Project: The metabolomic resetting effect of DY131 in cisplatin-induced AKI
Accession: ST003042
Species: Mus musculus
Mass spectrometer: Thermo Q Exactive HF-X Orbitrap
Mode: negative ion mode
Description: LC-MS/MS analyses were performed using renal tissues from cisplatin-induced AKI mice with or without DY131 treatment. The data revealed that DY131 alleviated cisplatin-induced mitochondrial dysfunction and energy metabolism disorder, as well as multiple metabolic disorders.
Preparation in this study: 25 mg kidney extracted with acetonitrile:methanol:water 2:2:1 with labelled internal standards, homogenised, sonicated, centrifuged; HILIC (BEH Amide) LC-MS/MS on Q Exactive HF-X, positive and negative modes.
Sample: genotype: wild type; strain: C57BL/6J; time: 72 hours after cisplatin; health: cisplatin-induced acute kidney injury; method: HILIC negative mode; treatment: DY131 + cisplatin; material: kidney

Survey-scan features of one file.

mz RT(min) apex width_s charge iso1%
200.022 10.18 1.1e4 28 - -
235.953 10.24 9.9e4 56 - -
310.174 10.24 1.5e4 32 - -
139.050 10.24 1.5e4 9 - -
306.171 10.26 1.3e4 18 - -
112.954 10.28 5.3e4 6 - -
334.938 10.28 1.1e4 10 - -
299.971 10.28 9.2e3 17 - -
246.981 10.28 7.7e3 28 - -
95.951 10.29 6.7e4 26 - -
186.076 10.36 9.3e3 34 - -
440.882 10.38 6.3e3 5 - -
280.236 10.41 1.7e4 20 - -
282.252 10.41 1.2e4 21 - -
268.130 10.41 9.4e3 16 - -
181.008 10.43 1.3e4 12 - -
308.186 10.43 1.1e4 23 - -
237.950 10.43 6.1e3 17 - -
254.015 10.48 8.7e3 9 - -
169.061 10.49 1.7e4 51 - -
253.092 10.53 8.4e3 13 - -
123.055 10.54 3.0e4 66 - -
163.017 10.54 1.6e4 26 - -
389.291 10.54 7.2e3 13 - -
208.097 10.56 6.6e3 6 - -
203.988 10.56 6.3e3 11 - -
99.019 10.58 4.5e4 52 - -
418.901 10.58 1.2e4 8 - -
295.227 10.58 9.1e3 11 - -
242.103 10.58 7.5e3 17 - -
85.003 10.59 5.1e4 13 - -
139.050 10.59 1.6e4 18 - -
211.133 10.59 8.3e3 9 - -
328.185 10.63 1.1e4 16 - -
864.575 10.64 2.7e4 4 - -
268.130 10.66 1.0e4 18 - -
186.113 10.68 7.8e3 7 - -
119.975 10.69 6.8e4 21 - -
269.212 10.69 1.4e4 19 - -
280.236 10.74 1.3e4 9 - -
125.023 10.76 1.9e4 9 - -
158.911 10.78 2.4e4 56 - -
183.004 10.78 1.3e4 11 - -
138.018 10.79 1.1e5 42 - -
201.112 10.81 7.4e3 13 - -
96.008 10.83 5.0e4 28 - -
209.165 10.84 8.3e3 8 - -
207.050 10.86 1.1e4 20 - -
137.034 10.89 3.2e4 26 - -
134.893 10.89 2.1e4 19 - -
241.217 10.89 1.5e4 49 - -
133.049 10.89 1.4e4 13 - -
306.171 10.89 1.4e4 15 - -
149.060 10.89 1.1e4 18 - -
226.152 10.89 8.8e3 10 - -
153.029 10.91 1.4e4 47 - -
192.066 10.91 1.2e4 49 - -
343.898 10.91 1.2e4 23 - -
164.034 10.92 2.2e4 20 - -
85.003 10.94 7.7e4 6 - -
135.019 10.94 5.7e4 25 - -
184.937 10.96 3.9e4 26 - -
194.081 10.96 2.0e4 16 - -
156.990 10.97 6.4e4 41 - -
101.980 10.97 4.8e4 25 - -
308.187 10.97 1.8e4 7 - -
139.050 10.99 1.8e4 8 - -
357.938 11.01 2.6e4 25 - -
398.124 11.01 1.1e4 16 - -
248.973 11.02 6.0e4 48 - -
233.154 11.04 3.9e4 38 - -
159.008 11.04 3.1e4 6 - -
240.000 11.04 2.0e4 27 - -
132.981 11.04 1.7e4 9 - -
203.988 11.04 1.6e4 14 - -
212.092 11.04 1.3e4 11 - -
191.055 11.05 2.8e4 41 - -
253.217 11.05 1.9e4 44 - -
162.939 11.07 5.1e4 19 - -
160.039 11.07 2.1e4 37 - -
186.932 11.07 2.1e4 23 - -
168.102 11.09 3.2e4 31 - -
194.081 11.09 2.2e4 10 - -
129.055 11.10 8.4e4 21 - -
138.939 11.10 3.5e4 9 - -
118.040 11.10 3.1e4 71 - -
78.918 11.10 2.5e4 12 - -
124.006 11.12 2.4e5 37 - -
174.954 11.12 1.5e5 50 - -
182.988 11.12 3.3e4 52 - -
310.174 11.12 3.1e4 8 - -
185.081 11.13 3.3e4 21 - -
328.184 11.13 2.4e4 13 - -
166.983 11.15 1.4e5 35 - -
244.960 11.15 2.3e4 10 - -
132.867 11.15 2.2e4 20 - -
295.085 11.15 2.2e4 8 - -
227.201 11.16 2.7e4 23 - -
142.929 11.16 2.4e4 11 - -
200.092 11.18 1.8e4 14 - -
203.988 11.18 1.7e4 7 - -
78.966 11.20 2.3e4 6 - -
150.055 11.21 3.0e4 14 - -
181.008 11.21 2.5e4 19 - -
204.970 11.21 1.9e4 6 - -
159.008 11.23 4.9e4 28 - -
237.091 11.23 2.4e4 29 - -
99.005 11.24 9.7e4 40 - -
139.050 11.24 2.6e4 4 - -
160.039 11.28 2.5e4 18 - -
235.181 11.28 2.5e4 21 - -
163.024 11.29 4.7e4 6 - -
211.108 11.29 2.8e4 38 - -
118.040 11.31 4.2e4 21 - -
308.187 11.31 3.2e4 16 - -
227.004 11.31 3.0e4 28 - -
169.061 11.34 2.8e4 10 - -
164.034 11.34 2.7e4 21 - -
328.184 11.34 2.6e4 28 - -
183.004 11.35 2.2e4 13 - -
142.019 11.37 5.2e4 9 - -
133.049 11.39 2.2e4 8 - -
244.960 11.39 2.1e4 28 - -
391.287 11.39 2.0e4 13 - -
78.918 11.40 4.4e4 13 - -
156.997 11.42 1.4e5 41 - -
267.073 11.42 7.3e4 45 - -
168.066 11.42 2.9e4 10 - -
134.972 11.43 7.6e4 33 - -
158.081 11.43 3.5e4 31 - -
313.164 11.45 2.6e4 10 - -
258.957 11.45 2.5e4 21 - -
181.034 11.45 2.4e4 5 - -
170.081 11.45 2.4e4 15 - -
253.217 11.48 2.1e4 11 - -
129.055 11.50 1.1e5 22 - -
116.034 11.50 6.8e4 30 - -
310.174 11.50 4.3e4 9 - -
80.916 11.51 4.6e4 47 - -
164.020 11.51 2.6e4 9 - -
223.028 11.51 2.1e4 9 - -
150.055 11.58 2.3e4 17 - -
282.251 11.58 2.3e4 6 - -
185.081 11.59 2.8e4 11 - -
168.102 11.61 2.3e4 8 - -
184.937 11.61 2.1e4 9 - -
118.040 11.64 3.4e4 5 - -
257.960 11.65 3.2e4 27 - -
173.081 11.69 2.7e4 11 - -
239.999 11.70 3.5e4 19 - -
160.039 11.70 1.9e4 9 - -
86.024 11.75 4.4e4 8 - -
191.055 11.75 3.0e4 11 - -
258.957 11.77 3.5e4 11 - -
211.108 11.77 2.1e4 11 - -
133.001 11.80 2.6e4 12 - -
330.901 11.81 1.9e4 10 - -
142.929 11.83 2.0e4 5 - -
237.091 11.86 2.2e4 23 - -
149.001 11.89 2.0e4 13 - -
